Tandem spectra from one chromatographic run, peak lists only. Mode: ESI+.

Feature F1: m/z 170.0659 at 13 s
strong (>30%): 68.9824 86.9925 105.0031 128.0196
medium (5-30%): 69.9823 70.9791 82.0144 84.9594 87.9930 88.9893 96.9888 99.0289 100.0233 106.0032 107.0005 110.0083 117.0398 123.0132 129.0208 135.0504 145.0350 146.0306

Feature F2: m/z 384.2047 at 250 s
strong (>30%): 384.2010
medium (5-30%): 89.0574 133.0860 277.0885 381.6980

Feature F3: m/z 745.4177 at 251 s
strong (>30%): 745.4219
medium (5-30%): 644.0084
weak (<5%): 622.0307

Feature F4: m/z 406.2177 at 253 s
strong (>30%): 406.2177
medium (5-30%): 89.0603 133.0856 144.0762 177.1123 207.0567 227.1075 403.2266 403.7111

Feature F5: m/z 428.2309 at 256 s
strong (>30%): 428.2294
medium (5-30%): 89.0609 133.0853 177.1108 233.0706 403.2135 425.2214 425.7225 426.2200
weak (<5%): 189.0432 205.0936 262.1235

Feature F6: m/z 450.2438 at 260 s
strong (>30%): 450.2435
medium (5-30%): 133.0854 218.1000 447.2342 447.7277 448.2383
weak (<5%): 84.9594 89.0587 144.0730 160.9237 207.0558 233.0687 251.0831

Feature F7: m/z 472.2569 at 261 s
strong (>30%): 472.2565
medium (5-30%): 133.0849 177.1118 469.2444 469.7507 470.2560
weak (<5%): 144.0782 246.9722

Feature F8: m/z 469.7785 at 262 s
strong (>30%): 89.0605 133.0871 144.0764 177.1102 189.0437 240.1132 297.0010

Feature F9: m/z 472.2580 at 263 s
strong (>30%): 472.2573
medium (5-30%): 133.0853 469.2466 469.7508

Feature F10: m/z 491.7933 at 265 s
strong (>30%): 89.0584 133.0851 177.1097
medium (5-30%): 220.9308 453.1369

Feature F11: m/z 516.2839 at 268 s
strong (>30%): 516.2820
medium (5-30%): 89.0595 133.0845 513.2779
weak (<5%): 177.1125 385.0466 513.7681

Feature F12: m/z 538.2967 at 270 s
strong (>30%): 538.2962
medium (5-30%): 177.1113 535.2872
weak (<5%): 385.0575 470.9841 535.7929

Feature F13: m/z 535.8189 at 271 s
strong (>30%): 89.0582 133.0862 177.1118 191.2321 385.0480

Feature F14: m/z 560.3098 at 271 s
strong (>30%): 560.3099
medium (5-30%): 557.2977
weak (<5%): 89.0591 133.0869 144.0754 166.0896 177.1142 188.1004 210.1143 221.1379 321.1269 557.8041

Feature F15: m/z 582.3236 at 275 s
strong (>30%): 582.3207
medium (5-30%): 89.0597 117.0919 124.0832 133.0856 177.1135 579.3156 579.8102
weak (<5%): 144.0755 379.9660

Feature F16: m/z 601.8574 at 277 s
strong (>30%): 89.0611 133.0842 177.1104
medium (5-30%): 102.0676 124.0793 178.1137

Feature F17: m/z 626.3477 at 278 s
strong (>30%): 623.0314 626.3475
medium (5-30%): 89.0580 133.0869 478.9976 541.0076 624.0375
weak (<5%): 177.1107 331.9504 559.0118 622.0282

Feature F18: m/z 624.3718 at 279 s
strong (>30%): 622.0286
medium (5-30%): 540.0067
weak (<5%): 477.9900

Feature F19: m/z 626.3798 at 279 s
strong (>30%): 623.0330
medium (5-30%): 89.0602 133.0849 541.0088 624.0345
weak (<5%): 540.0098

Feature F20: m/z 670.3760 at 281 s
strong (>30%): 670.3752
medium (5-30%): 667.8661
weak (<5%): 133.0846 144.0789 166.0911 177.1129 622.0207 667.3677 668.3639

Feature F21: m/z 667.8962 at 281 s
strong (>30%): 133.0869 166.0896 177.1133 188.1082 384.9921 622.0311 623.0204
medium (5-30%): 144.0784

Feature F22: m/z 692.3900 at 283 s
strong (>30%): 692.3893
medium (5-30%): 133.0857
weak (<5%): 87.0448 689.3704

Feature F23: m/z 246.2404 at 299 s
strong (>30%): 246.2407
medium (5-30%): 70.0639 84.9583 88.0738 102.0901 106.0848 114.9527 132.9625 168.9813 202.2168 228.2281 244.2027

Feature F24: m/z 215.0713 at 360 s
strong (>30%): 184.1117 212.1069
medium (5-30%): 133.9309 156.0819 185.1152 213.1096
weak (<5%): 103.0055 121.0145 196.1112

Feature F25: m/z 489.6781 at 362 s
strong (>30%): 268.0974 314.0867 328.1018 333.1131 342.1173
medium (5-30%): 269.1009 305.0819 316.0864 319.0972 329.1054 334.1090 343.1200 388.1082 489.6784

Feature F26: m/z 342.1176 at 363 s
strong (>30%): 268.0962
medium (5-30%): 127.0091 184.1111 212.1078 240.0710 258.0844 269.1005 276.0923 280.0651 298.0750 299.0785 305.0779 314.0852 316.0864 317.0865 319.0955 328.1003 333.1125 334.0971 342.1166
weak (<5%): 163.0256 213.1136

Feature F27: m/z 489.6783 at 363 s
strong (>30%): 268.0973 314.0873 328.1022 333.1122 342.1176
medium (5-30%): 269.0997 305.0827 316.0854 319.0995 329.1031 334.1112 343.1197 370.0979 388.1068 489.6769
weak (<5%): 298.0797 342.0653

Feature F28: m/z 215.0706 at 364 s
strong (>30%): 184.1132 212.1072
medium (5-30%): 84.9586 84.9963 103.0060 156.0818 183.1063 185.1131 196.1163 213.1121
weak (<5%): 90.8995 121.0205 128.0636 133.9261

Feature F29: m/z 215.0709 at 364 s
strong (>30%): 184.1127 212.1067
medium (5-30%): 84.9586 144.9318 168.0773 185.1154 213.1120

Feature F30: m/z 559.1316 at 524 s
strong (>30%): 559.1316
medium (5-30%): 223.0647 357.0699
weak (<5%): 209.0275 224.0652 225.0472 226.0406 267.9996 281.0533 282.0532 283.0494 285.0123 286.0151 287.0003 299.0594 300.0667 301.0621 355.0679 356.0702 358.0673 359.0738

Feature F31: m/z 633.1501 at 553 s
strong (>30%): 633.1479
medium (5-30%): 225.0451 301.0597 355.0732 356.0704 357.0689
weak (<5%): 73.0479 167.0576 223.0639 224.0677 226.0625 227.0415 267.0018 283.0542 285.0154 286.0103 287.0085 299.0658 359.0353 360.0323 361.0255 373.0978

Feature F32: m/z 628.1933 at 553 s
strong (>30%): 223.0648 285.0105 355.0691 356.0705 357.0667
medium (5-30%): 149.0448 224.0638 225.0462 267.0038 281.0519 282.0567 297.0803 299.0624 300.0598 301.0624 341.0160 342.0218 358.0676 359.0263 360.0338 371.0999 429.0923

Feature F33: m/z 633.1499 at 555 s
strong (>30%): 633.1497
medium (5-30%): 355.0680 356.0708 357.0679
weak (<5%): 73.0491 149.0452 223.0645 224.0625 225.0618 227.0429 268.9968 281.0486 285.0097 286.0125 287.0067 299.0601 300.0636 301.0587 341.0205 358.0676 361.0285 373.1010

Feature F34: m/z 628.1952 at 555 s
strong (>30%): 223.0634 285.0102 299.0614 355.0702 356.0711
medium (5-30%): 149.0453 207.0306 224.0637 225.0438 266.9996 281.0513 286.0092 297.0774 300.0653 301.0598 341.0177 357.0706 359.0290 371.1025 372.1007 373.0944 429.0888

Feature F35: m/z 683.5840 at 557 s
strong (>30%): 353.2861 391.3073 643.5889
medium (5-30%): 121.0130 122.0132 137.0089 153.0043 171.0154 354.2875 355.2794 373.2929 389.2888 392.3071 625.5890 644.5939 645.5915
weak (<5%): 626.5789

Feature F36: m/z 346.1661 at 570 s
strong (>30%): 167.9934
medium (5-30%): 81.0693 95.0858 109.1020 123.1161 136.0211 137.1328 168.9952 169.9897 208.0248 234.0401 346.1656
weak (<5%): 184.8923

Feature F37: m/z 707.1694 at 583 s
strong (>30%): 707.1675
medium (5-30%): 355.0688 357.0698
weak (<5%): 223.0653 224.0650 225.0566 281.0511 283.0483 285.0076 287.0090 299.0747 300.0592 301.0600 356.0699 358.0701 359.0281 360.0241 361.0280 371.0988 373.0979 429.0829 431.0851

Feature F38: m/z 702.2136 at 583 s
strong (>30%): 223.0638 299.0614 355.0704 356.0722 359.0286
medium (5-30%): 149.0442 167.0539 224.0659 225.0444 267.0003 281.0526 285.0103 300.0638 341.0179 342.0212 357.0672 360.0263 361.0284 371.1002 372.1009 429.0897 445.1228

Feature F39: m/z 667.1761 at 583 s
strong (>30%): 149.0457 225.0426 239.0954 299.0621 341.0155 355.0712 359.0271 360.0287 429.0886
medium (5-30%): 73.0468 147.0651 167.0555 207.0322 221.0837 240.1004 267.0019 281.0526 285.0097 342.0143 343.0096 356.0682 361.0243

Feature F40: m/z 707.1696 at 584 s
strong (>30%): 707.1703
medium (5-30%): 357.0692
weak (<5%): 223.0637 224.0690 225.0413 225.0615 226.0647 285.0091 287.0107 299.0613 300.0635 301.0573 342.0204 343.0172 355.0685 356.0679 358.0700 359.0325 360.0317 361.0279 373.1002 431.0866

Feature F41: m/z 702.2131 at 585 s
strong (>30%): 223.0634 355.0707 356.0722 359.0280 429.0866
medium (5-30%): 149.0467 184.8914 207.0329 225.0448 281.0497 285.0129 286.0143 299.0616 300.0660 341.0173 343.0173 357.0643 360.0310 361.0231 371.0992 430.0926 445.1227

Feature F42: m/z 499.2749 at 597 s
strong (>30%): 499.2763
medium (5-30%): 162.9057 284.8181 497.2767 497.3850

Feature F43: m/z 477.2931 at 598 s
strong (>30%): 253.0434 309.1050 365.1682
medium (5-30%): 121.0143 251.0488 254.0483 307.1104 310.1071 366.1696
weak (<5%): 271.0550

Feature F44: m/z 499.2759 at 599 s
strong (>30%): 499.2751
medium (5-30%): 121.0148 137.0103 153.0025 171.0132 284.8112 497.2692

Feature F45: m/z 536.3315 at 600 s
strong (>30%): 253.0425 282.2797 309.1056 365.1674
medium (5-30%): 147.1176 254.0471 281.2962 283.2834 299.3058 310.1082 327.1148 366.1721 383.1755 408.7849 421.2305 499.2764
weak (<5%): 300.3159 363.7920 477.2892

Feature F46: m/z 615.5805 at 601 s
strong (>30%): 615.5809
medium (5-30%): 613.4722

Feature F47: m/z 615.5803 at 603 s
strong (>30%): 615.5790

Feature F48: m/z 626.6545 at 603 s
strong (>30%): 623.0317 624.0309
medium (5-30%): 190.9013 413.9758 478.9901 541.0098 542.0095 559.0220 622.0236 625.0356
weak (<5%): 475.9927

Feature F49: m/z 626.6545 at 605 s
strong (>30%): 623.0317 624.0324
medium (5-30%): 190.9017 415.9725 478.9875 541.0085 542.0106 559.0209 622.0289 625.0357
weak (<5%): 479.9932 622.9605

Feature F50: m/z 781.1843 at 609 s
strong (>30%): 781.1899
medium (5-30%): 223.0627 285.0126 299.0623 301.0559 355.0699 356.0728 357.0691 358.0671 359.0312 361.0266
weak (<5%): 149.0453 224.0681 286.0103 300.0616 341.0224 342.0249 360.0329 371.1044 372.1031 373.1007 431.0903

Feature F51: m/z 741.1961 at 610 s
strong (>30%): 149.0447 281.0510 299.0620 300.0627 359.0293 415.0363
medium (5-30%): 147.0652 167.0555 221.0851 225.0429 239.0952 283.0495 285.0142 301.0592 341.0172 344.9780 355.0712 360.0288 361.0248 416.0354 429.0862 433.2977

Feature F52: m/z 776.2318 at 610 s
strong (>30%): 299.0623 355.0692 356.0706 359.0271 371.1020
medium (5-30%): 149.0451 223.0648 224.0644 225.0442 266.9986 281.0510 285.0103 297.0804 300.0634 341.0188 357.0698 360.0312 372.1041 373.0950 429.0894 430.0911 445.1209

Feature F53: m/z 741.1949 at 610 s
strong (>30%): 149.0449 281.0518 299.0619 341.0181 359.0291
medium (5-30%): 73.0468 147.0656 167.0556 221.0848 225.0432 239.0946 282.0506 285.0111 300.0625 301.0604 326.9684 344.9789 355.0717 360.0299 415.0366 416.0384 429.0877

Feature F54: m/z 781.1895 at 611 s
strong (>30%): 781.1865
medium (5-30%): 223.0647 285.0092 299.0641 300.0623 301.0594 341.0154 355.0695 356.0718 357.0674 358.0729 361.0292
weak (<5%): 225.0473 281.0520 283.0527 287.0065 359.0310 360.0273 371.0997 372.1017 373.0989 431.0849

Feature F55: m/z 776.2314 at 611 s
strong (>30%): 299.0633 355.0701 356.0720 359.0285
medium (5-30%): 167.0594 223.0641 225.0456 266.9981 281.0518 285.0119 297.0827 300.0626 341.0195 342.0188 357.0668 360.0299 371.1010 372.1017 373.0945 429.0897 430.0884 431.0898

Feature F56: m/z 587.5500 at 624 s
strong (>30%): 587.5472
medium (5-30%): 558.0138

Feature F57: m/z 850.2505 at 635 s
strong (>30%): 223.0640 355.0701 356.0690 371.1024
medium (5-30%): 73.0458 225.0461 281.0480 285.0116 286.0093 297.0806 299.0633 300.0660 341.0187 343.0087 357.0682 359.0303 360.0335 372.1013 429.0903 430.0905 445.1193 446.1241

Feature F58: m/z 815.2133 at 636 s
strong (>30%): 299.0604 355.0717
medium (5-30%): 147.0673 149.0444 167.0551 221.0827 225.0448 239.0950 266.9957 281.0528 285.0114 300.0637 301.0612 356.0686 357.0656 359.0255 360.0354 361.0242 415.0376 418.9944 429.0848 489.0545

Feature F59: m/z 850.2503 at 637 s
strong (>30%): 299.0625 355.0701 356.0701 359.0297 371.1024
medium (5-30%): 149.0443 167.0568 223.0647 266.9994 281.0526 285.0114 297.0832 300.0615 341.0176 357.0682 360.0294 372.1009 373.0924 429.0887 430.0917 445.1210 446.1234

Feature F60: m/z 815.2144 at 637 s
strong (>30%): 149.0449 239.0942 299.0630 355.0710 356.0719 359.0282
medium (5-30%): 73.0461 147.0660 167.0552 221.0828 225.0426 240.0954 241.0925 266.9968 281.0517 282.0534 285.0099 300.0638 341.0186 357.0668 415.0366 429.0893

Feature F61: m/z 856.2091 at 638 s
strong (>30%): 355.0710 357.0682 856.2057
medium (5-30%): 223.0641 225.0626 281.0530 283.0535 299.0611 300.0633 301.0670 342.0154 343.0172 356.0713 358.0658 359.0297 359.0699 360.0303 361.0284 371.1017 372.1056 373.1027 431.0927

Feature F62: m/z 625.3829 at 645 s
strong (>30%): 622.0285
medium (5-30%): 540.0064 623.0328
weak (<5%): 477.9882 558.0173

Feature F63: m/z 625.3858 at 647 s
strong (>30%): 622.0287
medium (5-30%): 540.0059 623.0315
weak (<5%): 477.9898 558.0167

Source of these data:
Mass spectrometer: maXis
Preparation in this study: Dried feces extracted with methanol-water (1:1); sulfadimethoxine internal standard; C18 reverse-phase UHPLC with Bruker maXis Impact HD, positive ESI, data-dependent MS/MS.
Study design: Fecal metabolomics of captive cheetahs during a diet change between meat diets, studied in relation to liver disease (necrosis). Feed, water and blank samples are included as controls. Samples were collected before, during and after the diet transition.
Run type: standard
Method: C18 positive ESI maXis
Material: standard mix
Dataset: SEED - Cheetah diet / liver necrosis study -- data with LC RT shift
